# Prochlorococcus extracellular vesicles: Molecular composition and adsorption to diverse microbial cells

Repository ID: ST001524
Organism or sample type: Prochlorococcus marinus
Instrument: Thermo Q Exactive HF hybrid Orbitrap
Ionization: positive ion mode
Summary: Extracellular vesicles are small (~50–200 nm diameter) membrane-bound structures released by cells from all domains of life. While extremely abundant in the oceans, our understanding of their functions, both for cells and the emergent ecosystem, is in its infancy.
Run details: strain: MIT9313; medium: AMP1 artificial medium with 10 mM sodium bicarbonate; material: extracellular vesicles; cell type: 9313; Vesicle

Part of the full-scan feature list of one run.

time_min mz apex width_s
13.19 423.929 4.0e4 6
13.20 142.948 1.4e5 64
13.20 183.975 1.0e5 204
13.20 313.996 6.7e4 21
13.20 572.789 5.8e4 13
13.20 478.822 5.8e4 13
13.20 296.046 5.2e4 29
13.20 164.930 5.1e4 62
13.20 850.736 4.0e4 13
13.20 355.934 4.0e4 14
13.22 143.154 4.4e4 49
13.23 162.103 4.3e4 40
13.25 527.995 5.5e4 153
13.25 92.037 3.9e4 37
13.27 519.836 6.1e4 33
13.33 163.123 4.3e4 22
13.35 93.022 4.2e4 19
13.36 240.925 4.7e4 53
13.38 192.138 4.2e4 82
13.40 164.128 2.5e5 36
13.40 242.000 5.2e4 73
13.43 144.113 8.0e4 51
13.43 228.207 5.5e4 63
13.43 220.170 4.9e4 43
13.43 319.989 4.5e4 22
13.43 396.861 4.4e4 27
13.45 292.014 5.1e5 166
13.45 438.842 2.9e5 59
13.45 460.824 6.2e4 29
13.45 306.030 6.0e4 141
13.45 555.818 4.2e4 28
13.46 144.081 4.7e4 6
13.46 107.061 4.4e4 55
13.48 684.203 3.9e4 31
13.49 268.014 3.3e5 167
13.49 478.822 3.9e4 13
13.51 473.958 6.7e4 54
13.51 251.991 5.9e4 82
13.54 656.754 8.2e4 6
13.54 117.085 5.9e4 47
13.56 216.085 3.9e4 12
13.59 157.097 3.9e4 48
13.61 634.783 1.6e5 92
13.61 223.977 7.6e4 149
13.62 554.817 1.9e5 175
13.64 221.128 6.1e4 59
13.64 576.786 4.8e4 38
13.65 126.078 6.0e4 92
13.65 271.282 5.3e4 160
13.65 636.782 4.1e4 33
13.67 94.546 1.4e5 12
13.67 208.133 5.0e4 123
13.69 219.987 4.5e4 18
13.70 490.891 1.0e5 60
13.70 266.007 4.2e4 37
13.72 599.800 8.1e4 52
13.73 626.816 8.6e4 116
13.73 598.827 4.0e4 13
13.75 416.860 5.3e5 96
13.75 528.839 2.1e5 123
13.75 276.196 1.7e5 172
13.75 219.187 1.2e5 115
13.75 332.885 9.9e4 134
13.75 358.876 6.8e4 56
13.75 776.708 5.7e4 32
13.75 621.784 4.2e4 27
13.77 353.921 1.3e5 106
13.77 418.886 6.9e4 98
13.78 165.077 5.8e4 108
13.78 100.040 4.0e4 12
13.80 336.894 4.4e5 94
13.80 399.890 1.7e5 125
13.80 656.758 1.1e5 13
13.80 137.071 8.8e4 63
13.80 558.789 7.7e4 54
13.80 228.020 4.4e4 171
13.80 392.287 4.3e4 21
13.80 324.963 3.9e4 13
13.80 323.967 3.9e4 24
13.82 101.091 7.4e4 40
13.82 142.119 6.9e4 95
13.82 319.989 4.6e4 16
13.82 85.051 4.2e4 22
13.83 94.547 9.6e4 10
13.83 192.138 4.7e4 22
13.85 98.985 5.6e5 67
13.85 284.970 5.7e4 77
13.85 191.093 4.4e4 40
13.85 190.957 4.1e4 9
13.86 605.895 1.1e5 50
13.86 806.791 6.5e4 120
13.86 678.737 5.0e4 57
13.88 282.973 3.0e5 145
13.88 610.838 2.9e5 110
13.88 183.124 6.1e4 46
13.88 171.124 6.0e4 45
13.88 801.848 4.7e4 47
13.90 430.862 5.7e5 122
13.90 497.867 2.1e5 128
13.90 94.546 1.5e5 10
13.90 317.908 1.2e5 111
13.90 537.830 4.8e4 126
13.90 313.996 4.1e4 8
13.90 396.861 4.1e4 16
13.90 169.046 4.1e4 6
13.90 374.915 4.0e4 9
13.91 456.841 3.3e5 163
13.91 536.806 7.6e4 71
13.91 776.706 6.4e4 9
13.91 874.678 4.2e4 18
13.91 320.991 4.2e4 27
13.95 220.928 4.3e4 37
13.96 119.082 5.5e5 7
13.98 120.966 4.7e4 54
13.99 433.887 2.5e5 94
13.99 339.345 5.8e4 155
13.99 531.864 5.0e4 56
13.99 555.817 4.9e4 25
13.99 225.196 4.1e4 35
14.01 480.880 7.1e4 57
14.01 754.728 6.6e4 56
14.01 514.837 4.3e4 43
14.01 241.003 4.2e4 73
14.01 850.731 4.0e4 12
14.04 196.961 4.8e5 82
14.04 612.836 6.0e4 89
14.05 392.914 1.8e5 54
14.05 176.071 5.0e4 29
14.05 155.129 4.0e4 9
14.07 218.943 9.3e4 50
14.07 703.872 8.0e4 42
14.07 588.868 7.4e4 70
14.07 224.027 3.9e4 55
14.12 116.011 5.6e5 40
14.12 409.941 1.6e5 49
14.12 507.918 1.5e5 53
14.12 311.964 1.2e5 50
14.12 213.988 1.2e5 40
14.12 259.948 4.8e4 9
14.12 260.002 4.1e4 7
14.13 302.971 1.0e5 5
14.13 328.981 8.5e4 9
14.13 161.993 6.4e4 71
14.13 246.021 5.4e4 5
14.13 231.005 4.6e4 4
14.13 190.957 4.1e4 34
14.15 244.025 3.1e5 6
14.15 218.930 2.2e5 138
14.15 359.921 9.1e4 4
14.15 776.712 5.8e4 19
14.15 283.974 5.1e4 48
14.15 431.891 4.2e4 5
14.17 338.342 2.3e5 169
14.17 379.905 1.0e5 19
14.17 316.952 8.2e4 9
14.17 458.837 6.8e4 15
14.17 256.928 5.4e4 81
14.17 333.934 4.2e4 50
14.17 85.051 4.1e4 18
14.18 708.815 1.1e5 104
14.21 294.938 2.0e5 62
14.21 318.904 1.3e5 111
14.23 94.546 1.6e5 7
14.24 227.024 4.3e4 6
14.26 183.143 4.5e4 76
14.26 184.108 4.5e4 153
14.27 360.937 8.0e4 128
14.27 115.060 5.8e4 29
14.27 144.081 5.2e4 43
14.27 164.930 4.8e4 55
14.29 119.082 5.6e5 7
14.29 98.097 4.2e4 10
14.29 106.065 4.0e4 4
14.31 115.059 9.7e4 74
14.31 90.055 4.3e4 55
14.32 104.082 3.9e4 41
14.34 361.936 6.2e4 89
14.34 117.102 4.6e4 26
14.34 142.123 3.9e4 6
14.35 375.944 1.6e5 112
14.35 475.937 7.9e4 59
14.35 417.888 7.5e4 88
14.35 338.878 4.2e4 51
14.37 107.061 4.7e4 29
14.38 94.546 1.6e5 18
14.38 126.077 6.2e4 40
14.40 678.737 5.3e4 10
14.40 621.784 4.0e4 22
14.41 471.888 8.8e4 98
14.41 262.907 8.7e4 105
14.41 108.081 6.6e4 301
14.43 261.954 1.5e5 143
14.43 452.843 9.2e4 148
14.43 334.918 6.1e4 86
14.43 153.102 4.2e4 24
14.43 658.751 4.1e4 9
14.44 277.967 2.0e5 151
14.44 128.954 5.9e4 11
14.44 216.085 5.2e4 29
14.44 684.203 4.7e4 37
